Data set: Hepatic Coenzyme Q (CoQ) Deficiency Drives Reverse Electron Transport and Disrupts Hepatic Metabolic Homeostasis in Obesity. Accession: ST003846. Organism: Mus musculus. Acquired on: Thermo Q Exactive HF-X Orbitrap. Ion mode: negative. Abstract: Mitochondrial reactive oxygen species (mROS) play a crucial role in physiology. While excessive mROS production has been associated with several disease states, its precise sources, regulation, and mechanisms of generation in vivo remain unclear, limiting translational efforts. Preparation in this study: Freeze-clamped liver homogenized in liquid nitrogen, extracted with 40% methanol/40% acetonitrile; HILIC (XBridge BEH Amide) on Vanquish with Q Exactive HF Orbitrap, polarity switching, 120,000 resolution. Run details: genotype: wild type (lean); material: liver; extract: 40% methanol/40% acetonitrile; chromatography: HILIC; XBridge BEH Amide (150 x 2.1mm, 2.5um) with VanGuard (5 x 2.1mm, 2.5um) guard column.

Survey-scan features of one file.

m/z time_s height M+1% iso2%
179.919 125 1.1e5 - -
114.920 125 1.1e5 - -
143.916 125 8.5e4 - -
305.023 125 6.8e4 - -
140.987 125 6.0e4 - -
174.017 125 5.9e4 - -
99.926 125 4.1e4 - -
134.837 125 3.7e4 - -
132.840 125 3.5e4 - -
96.978 125 3.1e4 - -
253.002 125 1.7e4 - -
347.187 125 1.5e4 - -
410.988 125 1.5e4 - -
338.999 126 7.1e4 - -
196.994 126 5.5e4 - -
322.967 126 5.0e4 - -
421.002 126 4.1e4 - -
404.971 126 3.5e4 - -
192.067 126 2.9e4 - -
96.976 126 2.6e4 - -
387.026 126 2.6e4 - -
114.934 126 2.2e4 - -
141.078 126 1.9e4 - -
203.853 126 1.8e4 - -
132.923 126 1.7e4 - -
444.963 126 1.6e4 - -
416.976 126 1.6e4 - -
362.960 127 2.6e4 - -
414.054 127 2.3e4 - -
111.020 129 1.2e5 - -
246.981 129 8.6e4 - -
117.929 129 5.1e4 - -
328.984 129 4.1e4 - -
127.001 129 3.2e4 - -
174.955 129 3.2e4 - -
188.940 129 2.3e4 - -
486.974 129 2.3e4 - -
236.953 129 1.8e4 - -
154.948 130 1.2e5 - -
178.944 130 7.5e4 - -
